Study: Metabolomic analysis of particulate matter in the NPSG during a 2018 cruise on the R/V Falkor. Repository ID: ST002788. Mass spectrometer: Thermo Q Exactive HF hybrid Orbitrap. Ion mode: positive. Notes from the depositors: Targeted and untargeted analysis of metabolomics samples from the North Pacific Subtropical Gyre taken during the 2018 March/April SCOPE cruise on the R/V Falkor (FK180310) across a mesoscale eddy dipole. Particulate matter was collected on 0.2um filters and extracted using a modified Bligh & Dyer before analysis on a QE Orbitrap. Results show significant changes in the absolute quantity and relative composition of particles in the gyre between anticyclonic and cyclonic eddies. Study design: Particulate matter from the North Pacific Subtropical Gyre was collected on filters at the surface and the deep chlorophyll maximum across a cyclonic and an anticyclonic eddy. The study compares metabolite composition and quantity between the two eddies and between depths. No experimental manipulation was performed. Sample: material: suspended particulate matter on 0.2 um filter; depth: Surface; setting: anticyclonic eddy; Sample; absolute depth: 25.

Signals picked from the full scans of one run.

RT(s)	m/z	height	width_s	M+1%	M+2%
593	304.122	5.6e4	8	-	-
593	137.984	4.4e4	4	-	-
594	238.988	6.2e4	18	-	-
594	188.092	5.0e4	35	-	-
594	397.971	4.4e4	6	-	-
594	97.040	4.0e4	5	-	-
594	228.160	3.9e4	11	-	-
595	137.056	4.0e4	12	-	-
596	186.113	9.2e4	309	-	-
596	85.065	5.7e4	208	-	-
596	121.966	4.0e4	10	-	-
596	112.040	4.0e4	14	-	-
597	273.170	4.7e4	11	-	-
597	144.052	3.8e4	6	-	-
598	210.072	1.5e5	15	-	-
598	111.044	1.4e5	446	-	-
598	83.050	5.5e4	211	-	-
598	216.006	5.4e4	22	-	-
598	214.144	5.2e4	31	-	-
598	242.139	5.2e4	201	-	-
598	126.035	4.7e4	21	-	-
599	155.070	1.5e5	477	-	-
599	101.071	1.4e5	30	-	-
599	185.026	8.5e4	180	-	-
599	306.155	6.6e4	119	-	-
599	148.074	5.4e4	9	-	-
599	83.038	4.6e4	18	-	-
599	330.191	3.6e4	6	-	-
599	292.176	1.6e5	209	-	-
599	185.081	1.4e5	127	-	-
599	160.013	1.2e5	25	-	-
599	348.202	1.0e5	276	-	-
599	366.212	6.6e4	76	-	-
599	316.212	6.0e4	206	-	-
599	148.106	6.0e4	108	-	-
600	144.077	6.5e4	20	-	-
600	102.055	5.9e4	19	-	-
600	394.244	5.4e4	197	-	-
600	410.239	4.5e4	9	-	-
600	166.083	4.0e4	7	-	-
600	318.155	3.6e4	10	-	-
601	332.083	2.4e5	16	23	-
601	378.213	1.2e5	208	-	-
601	291.069	1.2e5	15	-	-
601	106.087	1.0e5	104	-	-
601	269.087	6.8e4	15	-	-
601	299.149	6.1e4	210	-	-
601	172.097	5.8e4	202	-	-
601	223.097	5.3e4	62	-	-
601	96.045	3.8e4	6	-	-
602	322.186	1.4e5	204	-	-
602	171.077	1.2e5	15	-	-
602	257.139	1.0e5	276	-	-
602	350.218	9.5e4	92	-	-
602	145.050	9.3e4	20	-	-
602	184.170	8.9e4	246	-	-
602	228.123	6.7e4	72	-	-
602	352.233	6.4e4	183	-	-
602	177.091	5.8e4	207	-	-
602	332.171	5.2e4	38	-	-
602	334.223	5.1e4	46	-	-
602	147.117	5.0e4	27	-	-
603	127.076	2.1e5	534	-	-
603	99.081	1.2e5	426	-	-
603	365.106	1.2e5	12	-	-
603	202.108	1.1e5	35	-	-
603	127.039	1.0e5	18	-	-
603	126.066	9.5e4	219	-	-
603	95.050	8.6e4	6	-	-
603	352.197	8.3e4	128	-	-
603	180.102	7.7e4	277	-	-
603	151.070	7.2e4	8	-	-
603	327.180	4.7e4	15	-	-
603	313.165	4.6e4	26	-	-
603	136.022	3.8e4	7	-	-
604	93.070	1.3e5	500	-	-
604	146.081	1.2e5	185	-	-
604	97.029	8.7e4	18	-	-
604	89.042	6.5e4	12	-	-
604	133.059	5.0e4	8	-	-
604	226.108	4.4e4	24	-	-
604	143.107	3.9e4	13	-	-
604	304.212	3.6e4	4	-	-
605	282.119	2.4e5	15	-	-
605	101.060	2.0e5	537	-	-
605	123.117	1.7e5	535	-	-
605	365.093	1.5e5	13	-	-
605	377.146	1.4e5	13	-	-
605	85.029	1.1e5	23	-	-
605	195.102	1.1e5	330	-	-
605	187.097	1.0e5	261	-	-
605	408.223	7.7e4	61	-	-
605	337.153	7.6e4	12	-	-
605	207.073	6.5e4	112	-	-
605	280.176	5.8e4	24	-	-
605	310.186	5.8e4	39	-	-
605	253.180	5.5e4	52	-	-
605	311.186	5.1e4	117	-	-
605	175.112	4.8e4	36	-	-
605	227.092	4.7e4	29	-	-
605	244.118	3.8e4	11	-	-
606	132.102	2.2e5	588	-	-
606	125.096	2.1e5	455	-	-
606	239.139	1.9e5	215	-	-
606	377.133	1.7e5	14	-	-
606	165.064	1.6e5	27	-	-
606	170.118	1.4e5	452	-	-
606	276.144	1.4e5	214	-	-
606	362.218	1.4e5	208	-	-
606	380.228	1.3e5	205	-	-
606	324.202	1.2e5	200	-	-
606	364.233	1.0e5	204	-	-
606	138.028	1.0e5	199	-	-
606	371.187	9.6e4	14	-	-
606	376.233	9.4e4	207	-	-
606	133.061	8.3e4	21	-	-
606	143.067	8.0e4	63	-	-
606	364.197	7.9e4	44	-	-
606	174.113	7.7e4	210	-	-
606	368.228	7.2e4	25	-	-
606	102.046	7.0e4	9	-	-
606	258.134	6.9e4	124	-	-
606	285.030	6.7e4	55	-	-
606	160.097	6.0e4	112	-	-
606	346.186	5.5e4	10	-	-
606	192.102	4.4e4	27	-	-
606	113.071	4.1e4	15	-	-
606	184.105	3.9e4	8	-	-
607	204.123	2.4e5	37	-	-
607	290.160	1.9e5	394	-	-
607	194.118	1.5e5	622	-	-
607	171.065	1.5e5	100	-	-
607	306.191	1.4e5	204	-	-
607	320.207	1.3e5	209	-	-
607	131.070	8.9e4	451	-	-
607	163.112	6.6e4	391	-	-
607	436.254	6.1e4	41	-	-
607	292.139	6.0e4	172	-	-
607	266.160	5.7e4	197	-	-
607	316.176	5.2e4	181	-	-
607	360.202	5.1e4	32	-	-
607	196.097	5.1e4	68	-	-
607	228.131	5.0e4	19	-	-
607	325.113	4.9e4	9	-	-
607	259.118	4.6e4	29	-	-
607	264.181	4.2e4	9	-	-
608	105.070	1.3e5	362	-	-
608	167.047	1.3e5	199	-	-
608	83.536	5.2e4	37	-	-
608	285.133	4.4e4	8	-	-
608	227.324	4.1e4	46	-	-
608	136.076	3.9e4	15	-	-
609	168.044	1.7e5	200	-	-
609	239.128	1.3e5	303	-	-
609	153.055	1.3e5	309	-	-
609	392.228	1.3e5	206	-	-
609	95.049	8.5e4	6	-	-
609	158.154	8.0e4	117	-	-
609	382.244	6.3e4	42	-	-
609	341.196	5.2e4	36	-	-
609	280.139	4.8e4	12	-	-
609	390.212	4.7e4	16	-	-
609	272.150	4.5e4	23	-	-
609	149.133	4.5e4	15	-	-
609	207.138	4.5e4	78	-	-
609	241.004	4.4e4	14	-	-
609	159.117	4.2e4	7	-	-
609	424.254	3.8e4	4	-	-
609	336.202	2.3e5	205	-	-
609	91.055	2.2e5	505	-	-
609	216.123	1.1e5	18	-	-
609	288.181	1.0e5	230	-	-
609	151.123	7.8e4	317	-	-
609	320.171	6.8e4	205	-	-
609	406.244	6.1e4	198	-	-
609	112.084	5.4e4	83	-	-
609	149.060	5.1e4	116	-	-
609	318.155	4.9e4	6	-	-
609	251.164	4.5e4	14	-	-
609	257.102	3.6e4	9	-	-
610	248.149	1.9e5	218	-	-
610	212.128	9.7e4	289	-	-
610	244.155	8.6e4	276	-	-
610	340.036	7.2e4	14	-	-
610	154.123	5.2e4	192	-	-
610	165.114	4.5e4	14	-	-
610	140.997	4.0e4	9	-	-
610	360.238	3.8e4	9	-	-
611	350.181	6.6e4	101	-	-
611	229.107	5.8e4	206	-	-
611	228.160	4.2e4	16	-	-
611	140.067	3.9e4	7	-	-
612	141.001	3.6e4	7	-	-
613	115.557	4.9e4	12	-	-
614	86.061	1.8e5	21	-	-
614	241.155	5.6e4	190	-	-
614	72.045	4.8e4	14	-	-
614	308.991	4.4e4	42	-	-
614	122.689	3.6e4	8	-	-
615	234.134	1.6e5	326	-	-
